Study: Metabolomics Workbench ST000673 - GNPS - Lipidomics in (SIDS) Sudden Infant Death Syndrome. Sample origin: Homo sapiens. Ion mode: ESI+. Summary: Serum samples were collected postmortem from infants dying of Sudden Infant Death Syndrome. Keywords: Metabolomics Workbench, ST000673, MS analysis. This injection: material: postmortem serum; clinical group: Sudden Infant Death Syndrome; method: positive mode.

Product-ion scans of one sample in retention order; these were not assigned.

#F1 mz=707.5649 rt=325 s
707.5601 (100)
648.4856 (27)
524.4965 (16)
500.4806 (3)
494.4786 (2)
261.1180 (1)
518.4835 (1)

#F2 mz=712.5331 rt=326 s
701.5536 (100)
184.0718 (80)
664.4581 (39)
540.4727 (34)
571.4678 (26)
702.5511 (15)
653.4559 (10)
59.0635 (5)
683.0068 (4)
571.4981 (3)
266.1755 (3)
119.0859 (3)

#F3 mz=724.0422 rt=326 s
665.4673 (100)
664.4630 (72)
541.4749 (67)
540.4733 (58)
724.0392 (12)
146.9809 (4)

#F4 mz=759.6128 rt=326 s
701.5552 (100)
184.0719 (42)
699.5399 (4)

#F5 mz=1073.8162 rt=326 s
723.5369 (100)
1073.8102 (67)
724.5457 (20)
664.4725 (10)
453.3316 (5)
540.4770 (5)
627.2892 (3)
850.5366 (3)

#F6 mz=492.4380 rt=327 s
429.3690 (100)
492.4390 (78)
475.3014 (57)
363.1713 (43)
102.1279 (39)
419.2318 (38)
307.1129 (11)
165.0969 (9)
149.0266 (8)
447.3340 (5)
100.1131 (5)
251.0446 (4)
74.0989 (4)

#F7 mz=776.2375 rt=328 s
776.2309 (100)
355.0680 (38)
371.1003 (34)
445.1190 (20)
429.0863 (20)
741.1923 (17)
341.0190 (16)
281.0483 (15)
503.1037 (13)
717.4383 (9)
297.0829 (7)
223.0628 (7)
617.1675 (6)
266.9977 (5)

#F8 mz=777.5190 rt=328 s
777.5183 (100)
594.4554 (9)
371.1010 (9)
372.1041 (9)
718.4481 (8)
355.0691 (8)
356.0724 (7)
281.0494 (6)
184.0732 (6)
430.0849 (6)
446.1205 (5)
616.1742 (4)
429.0878 (4)
341.0141 (4)

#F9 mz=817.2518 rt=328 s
817.2585 (100)
219.1748 (49)
800.5165 (39)
688.3885 (23)
179.1096 (17)
470.2218 (13)
723.5369 (11)
59.0667 (11)
233.1859 (9)
220.1675 (8)
754.5049 (5)
234.1878 (4)
488.3107 (4)
757.4689 (3)

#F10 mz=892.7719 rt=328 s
615.5230 (100)
429.3705 (51)
614.5182 (31)
165.0897 (31)
875.5504 (26)
613.5173 (17)
446.3967 (14)
892.7676 (14)
327.2867 (4)
724.5395 (3)

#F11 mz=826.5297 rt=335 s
826.5303 (100)
808.5810 (17)
643.4669 (11)
767.4568 (10)
184.0714 (5)
621.4810 (1)

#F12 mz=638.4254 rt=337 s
638.4314 (100)
621.3091 (74)
88.1133 (25)
509.1841 (20)
565.2491 (12)
453.1260 (4)
223.0480 (3)
279.1176 (3)
335.1768 (3)
271.2088 (2)

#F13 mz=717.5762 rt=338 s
184.0715 (100)
711.5369 (15)
652.4838 (13)
610.2542 (7)
185.0728 (4)

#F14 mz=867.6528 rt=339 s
780.5521 (100)
184.0731 (11)
867.6473 (10)
807.5062 (4)

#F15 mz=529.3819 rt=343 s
469.3637 (100)
529.3857 (46)
494.4179 (4)

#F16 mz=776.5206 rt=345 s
776.5156 (100)
593.4503 (14)
717.4412 (14)
617.1801 (2)
717.4981 (1)
184.0720 (1)
571.4606 (1)
740.5326 (1)
146.9804 (1)
616.1673 (1)

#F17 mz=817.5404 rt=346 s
817.5411 (100)
730.5367 (40)
219.1734 (27)
184.0730 (10)
744.4579 (10)
688.3894 (8)
632.3217 (6)
576.2665 (5)
179.1057 (5)
800.5123 (3)
526.2833 (3)
772.5055 (2)
470.2209 (2)
336.1899 (1)

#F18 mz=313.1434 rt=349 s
149.0225 (100)
91.0553 (77)
313.1412 (47)
205.0860 (28)
239.0791 (19)
296.2190 (6)
65.0429 (5)
121.0249 (4)
169.0952 (4)

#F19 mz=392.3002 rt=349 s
149.0232 (100)
150.0270 (51)
167.0333 (13)
280.1621 (10)
168.0365 (8)
279.1564 (4)
262.1554 (3)

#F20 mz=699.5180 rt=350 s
682.4705 (100)
548.4008 (62)
414.3285 (27)
530.3898 (22)
413.3235 (20)
547.3969 (17)
119.0865 (14)
267.2673 (9)
529.3905 (7)
268.2682 (7)
640.4592 (6)
395.3113 (4)
516.4644 (3)

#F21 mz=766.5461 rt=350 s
577.5176 (100)
766.5530 (95)
184.0736 (11)
749.5178 (9)
625.5270 (4)
339.2923 (4)
625.5027 (4)
239.2369 (3)

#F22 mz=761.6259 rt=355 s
703.5715 (100)
184.0724 (26)
761.6249 (17)

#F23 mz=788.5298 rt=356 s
788.5250 (100)
647.4990 (60)
603.5316 (28)
184.0724 (5)
730.5334 (5)
361.2724 (2)

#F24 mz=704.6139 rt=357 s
184.0721 (100)
185.0747 (49)
686.5657 (18)
124.9997 (9)
702.3211 (5)
86.0981 (4)

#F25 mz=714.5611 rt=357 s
703.5668 (100)
666.4760 (39)
184.0721 (35)
573.4866 (34)
714.5553 (29)
542.4860 (17)
704.5733 (17)
667.4858 (3)

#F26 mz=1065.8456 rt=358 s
703.5723 (100)
725.5479 (72)
1065.8400 (49)
184.0723 (14)
666.4768 (11)
704.5673 (9)
726.5526 (5)

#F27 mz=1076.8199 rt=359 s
725.5529 (100)
1076.8339 (71)
666.4788 (20)
726.5581 (11)
542.4861 (7)

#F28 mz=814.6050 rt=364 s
756.5521 (100)
629.5393 (23)
184.0733 (14)
673.5153 (4)

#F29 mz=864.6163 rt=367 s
806.5640 (100)
864.6180 (38)
184.0726 (10)
540.5340 (8)

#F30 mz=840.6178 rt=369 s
782.5671 (100)
840.6181 (23)
184.0731 (11)

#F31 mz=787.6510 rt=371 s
729.5850 (100)
184.0728 (34)
727.5635 (30)
668.4890 (4)

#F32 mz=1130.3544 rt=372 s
1130.3387 (100)
727.5669 (77)
828.5448 (28)
728.5685 (20)
729.5866 (13)
751.5716 (11)
829.5514 (10)
725.5395 (10)
806.5469 (9)
726.5590 (8)
725.5610 (7)
645.4841 (7)
703.5609 (6)
668.4800 (6)

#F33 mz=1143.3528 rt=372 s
1143.3462 (100)
752.5696 (38)
727.5620 (33)
828.5441 (24)
751.5754 (23)
729.5740 (19)
725.5551 (18)
806.5758 (13)
728.5316 (12)
728.5755 (11)
703.5577 (9)
703.5692 (7)
829.5316 (6)
705.5754 (6)

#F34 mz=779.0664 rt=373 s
733.5543 (100)
184.0733 (82)
732.5496 (66)
734.5591 (54)
729.5864 (52)
751.5670 (47)
769.4767 (16)
692.4972 (14)
728.5670 (12)
779.0560 (12)
727.5602 (10)
185.0756 (10)
645.4813 (8)
730.6005 (7)

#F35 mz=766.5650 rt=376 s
625.5075 (100)
624.5043 (13)
623.4999 (9)
581.5381 (8)

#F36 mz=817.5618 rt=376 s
806.5641 (100)
184.0734 (31)
807.5688 (20)
769.4736 (16)
645.4822 (13)
808.5729 (6)
809.5790 (5)
759.5609 (4)
770.4757 (3)

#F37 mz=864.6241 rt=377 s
806.5645 (100)
864.6154 (19)
184.0725 (10)

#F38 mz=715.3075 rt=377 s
184.0690 (100)
600.5188 (27)
600.5015 (14)

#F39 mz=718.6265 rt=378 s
184.0729 (100)
185.0761 (41)
700.5815 (11)
125.0006 (6)
716.2925 (3)

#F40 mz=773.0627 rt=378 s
739.5717 (100)
717.5870 (87)
184.0739 (80)
195.0036 (35)
740.5701 (34)
583.5394 (30)
582.5413 (27)
769.4897 (23)
581.5375 (22)
385.2687 (19)
680.4957 (16)
579.5466 (15)
718.5870 (15)
632.5080 (15)

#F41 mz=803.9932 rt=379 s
783.5685 (100)
782.5614 (92)
745.4716 (88)
621.4805 (84)
184.0733 (59)
784.5727 (47)
758.5657 (18)
599.5024 (6)
185.0768 (5)
146.9822 (3)

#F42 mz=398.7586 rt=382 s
319.1953 (100)
295.1967 (15)
398.7557 (14)
125.0030 (4)

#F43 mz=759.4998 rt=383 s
184.0721 (100)
185.0747 (37)
757.1417 (14)
124.9999 (10)
184.9613 (5)
86.0983 (4)
497.3409 (4)

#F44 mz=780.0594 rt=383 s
759.5707 (100)
758.5678 (62)
184.0731 (57)
760.5726 (48)
721.4770 (42)
597.4817 (36)
575.5021 (9)
185.0758 (7)
146.9828 (4)

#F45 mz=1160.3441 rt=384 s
780.5457 (100)
758.5673 (46)
1160.3329 (39)
804.5486 (36)
782.5649 (28)
781.5496 (22)
721.4738 (8)
759.5704 (7)
184.0735 (7)
805.5484 (7)
783.5730 (4)
597.4886 (3)
621.4848 (3)

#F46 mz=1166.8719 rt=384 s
758.5660 (100)
759.5706 (54)
782.5652 (53)
783.5682 (29)
184.0728 (8)
760.5709 (4)

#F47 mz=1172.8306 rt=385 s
780.5519 (100)
1172.8357 (91)
758.5657 (86)
804.5446 (61)
782.5557 (36)
805.5428 (35)
806.5613 (28)
759.5630 (26)
830.5647 (24)
781.5517 (19)
808.5851 (19)
184.0738 (14)
759.5894 (13)
828.5434 (11)

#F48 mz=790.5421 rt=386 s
790.5483 (100)
649.5161 (58)
605.5483 (51)
184.0730 (6)
782.5590 (2)
758.5667 (2)

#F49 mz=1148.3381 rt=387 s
780.5481 (100)
758.5638 (64)
1148.3346 (32)
781.5481 (10)
721.4772 (9)
184.0725 (7)
759.5710 (6)
597.4822 (4)

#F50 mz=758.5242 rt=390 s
184.0723 (100)
756.1409 (13)
125.0001 (10)
496.3387 (6)
184.9620 (5)
86.0983 (4)

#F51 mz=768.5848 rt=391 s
627.5223 (100)
579.5317 (31)
184.0728 (25)
626.5190 (13)
760.5740 (11)
759.5696 (11)
625.5179 (9)
758.5668 (5)
340.2928 (4)
761.5757 (4)
339.2894 (3)

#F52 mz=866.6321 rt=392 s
808.5788 (100)
184.0728 (11)
681.5723 (3)

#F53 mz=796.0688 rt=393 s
784.5807 (100)
785.5861 (85)
184.0730 (43)
796.0698 (22)
747.4932 (15)
623.4939 (14)
748.4943 (12)
790.5668 (11)
624.4988 (10)
786.5847 (5)
601.5120 (3)

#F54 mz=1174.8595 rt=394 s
784.5776 (100)
806.5654 (79)
1174.8472 (69)
807.5690 (43)
780.5468 (42)
785.5878 (33)
758.5685 (29)
759.5688 (20)
781.5538 (19)
184.0735 (13)
782.5532 (7)
748.4973 (6)
786.5920 (5)
747.4884 (5)

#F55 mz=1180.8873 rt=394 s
784.5813 (100)
785.5844 (56)
758.5635 (52)
759.5692 (24)
184.0730 (11)
1163.8597 (4)
806.5654 (4)

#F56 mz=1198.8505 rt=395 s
1198.8485 (100)
806.5699 (90)
807.5679 (51)
784.5769 (15)
808.5760 (10)
829.5635 (9)
784.5938 (8)
747.4750 (7)
785.5928 (6)
781.5296 (6)
748.4859 (6)
830.5665 (5)
759.5869 (5)
780.5232 (5)

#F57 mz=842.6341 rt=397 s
784.5830 (100)
842.6339 (21)
184.0738 (12)

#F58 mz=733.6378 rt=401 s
184.0732 (100)
185.0762 (37)
186.0778 (16)
715.6016 (6)

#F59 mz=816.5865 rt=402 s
816.5897 (100)
758.5668 (43)
184.0732 (20)

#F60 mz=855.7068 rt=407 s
768.5858 (100)
184.0720 (21)
797.5823 (11)

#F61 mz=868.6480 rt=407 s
810.5968 (100)
868.6512 (24)
184.0732 (11)
768.5844 (3)

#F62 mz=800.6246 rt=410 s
742.5716 (100)
184.0729 (99)
385.2741 (97)
416.2914 (54)
659.5370 (31)
782.5615 (24)
185.0764 (20)
760.5759 (10)
186.0763 (9)
766.5745 (9)
741.4610 (7)
784.5809 (7)
794.5956 (7)
508.2891 (6)

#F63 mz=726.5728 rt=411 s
337.2737 (100)
390.2766 (56)
585.5222 (44)
460.2806 (7)
339.2887 (6)
708.5290 (4)
292.3005 (4)

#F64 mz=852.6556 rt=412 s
794.6019 (100)
852.6434 (16)
184.0729 (13)

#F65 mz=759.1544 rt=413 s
184.0735 (100)
185.0766 (13)

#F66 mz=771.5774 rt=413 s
184.0729 (100)
760.5810 (77)
185.0765 (17)
723.4888 (13)
761.5848 (9)
599.4974 (8)

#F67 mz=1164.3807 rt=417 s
760.5833 (100)
810.6022 (56)
782.5622 (56)
834.6005 (46)
1164.3784 (43)
808.5893 (42)
786.5896 (33)
811.6005 (28)
808.5578 (25)
758.5753 (21)
184.0733 (18)
761.5933 (15)
809.6031 (15)
755.5866 (14)

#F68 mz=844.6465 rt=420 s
786.5978 (100)
184.0731 (16)

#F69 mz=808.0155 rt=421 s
787.5980 (100)
786.5963 (76)
788.5990 (48)
184.0734 (40)
749.5103 (6)
625.5132 (5)
185.0760 (3)

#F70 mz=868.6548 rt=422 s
810.5978 (100)
184.0736 (11)

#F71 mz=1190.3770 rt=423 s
808.5762 (100)
786.5974 (72)
1190.3781 (32)
809.5850 (12)
787.5992 (9)
749.5048 (7)
184.0736 (7)
625.5106 (4)

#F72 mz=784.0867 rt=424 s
184.0731 (100)
185.0752 (3)

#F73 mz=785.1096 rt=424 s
184.0729 (100)
782.5618 (10)
760.5825 (8)
783.5647 (8)
761.5814 (7)
185.0759 (7)

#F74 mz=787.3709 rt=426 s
184.0733 (100)
185.0759 (39)
785.0823 (12)
125.0009 (9)
525.3727 (3)
86.0989 (3)

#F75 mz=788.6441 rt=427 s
184.0734 (100)
185.0764 (53)
186.0782 (27)
786.0776 (9)
125.0009 (6)

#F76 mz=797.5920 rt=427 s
184.0737 (100)
786.5968 (94)
749.5034 (14)
787.5972 (12)
625.5181 (11)
185.0761 (10)
788.6065 (4)
603.5319 (3)

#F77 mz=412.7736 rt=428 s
319.1952 (100)
412.7761 (26)
323.2307 (8)
163.0132 (5)
86.0959 (4)

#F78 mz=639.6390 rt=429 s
639.6379 (100)
88.1137 (46)
534.5206 (43)
552.5327 (22)
264.2690 (13)
622.3089 (4)
516.5265 (2)
622.4138 (2)
516.5068 (2)
282.2782 (2)

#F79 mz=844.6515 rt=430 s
786.5974 (100)
844.6477 (21)
184.0731 (11)

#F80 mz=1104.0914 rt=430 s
534.5234 (100)
552.5338 (42)
264.2681 (7)
516.5114 (6)

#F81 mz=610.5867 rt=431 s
610.5824 (100)
575.4941 (33)
593.5027 (18)
59.0645 (14)
314.2774 (9)
337.2646 (9)
315.2820 (8)
336.2600 (7)
313.2716 (7)
283.2599 (6)
369.3511 (4)
263.2276 (3)
335.2512 (3)
311.2932 (3)

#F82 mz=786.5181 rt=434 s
184.0724 (100)
784.0811 (12)
125.0001 (9)
524.3691 (6)
86.0983 (3)

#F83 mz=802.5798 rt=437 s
744.5871 (100)
184.0729 (49)
385.2733 (42)
418.3062 (21)
661.5519 (15)
219.1731 (7)
185.0745 (6)
749.4534 (4)

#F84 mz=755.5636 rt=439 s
755.5648 (100)
363.2769 (11)
362.2777 (11)
614.5467 (8)
393.2928 (7)
394.2960 (7)
361.2708 (5)
364.2816 (5)
395.3004 (4)
392.2901 (3)
613.5419 (2)
612.5331 (2)
487.2936 (1)
486.2917 (1)

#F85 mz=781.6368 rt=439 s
722.5425 (100)
598.5516 (52)
640.5685 (10)

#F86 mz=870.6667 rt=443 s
812.6131 (100)
184.0727 (11)

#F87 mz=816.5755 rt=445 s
758.5675 (100)
757.5119 (76)
184.0725 (39)
185.0757 (12)
633.5154 (11)
186.0765 (9)
760.5751 (7)

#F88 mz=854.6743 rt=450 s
796.6193 (100)
854.6782 (16)
184.0729 (11)

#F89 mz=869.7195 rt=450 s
811.6642 (100)
184.0735 (18)
869.7141 (13)

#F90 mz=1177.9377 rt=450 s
785.6385 (100)
807.6279 (86)
784.5828 (73)
1142.7822 (56)
781.6041 (54)
1160.7804 (50)
788.6060 (47)
759.6383 (43)
789.6153 (43)
1160.8213 (37)
760.6292 (36)
796.6196 (29)
786.5847 (28)
786.6444 (28)

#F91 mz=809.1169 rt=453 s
788.6135 (100)
184.0734 (95)
784.5800 (64)
749.5594 (57)
750.5680 (56)
790.6465 (54)
789.6166 (48)
791.6497 (36)
625.5701 (36)
750.5127 (31)
625.5155 (29)
749.5081 (27)
626.5191 (23)
628.6006 (22)
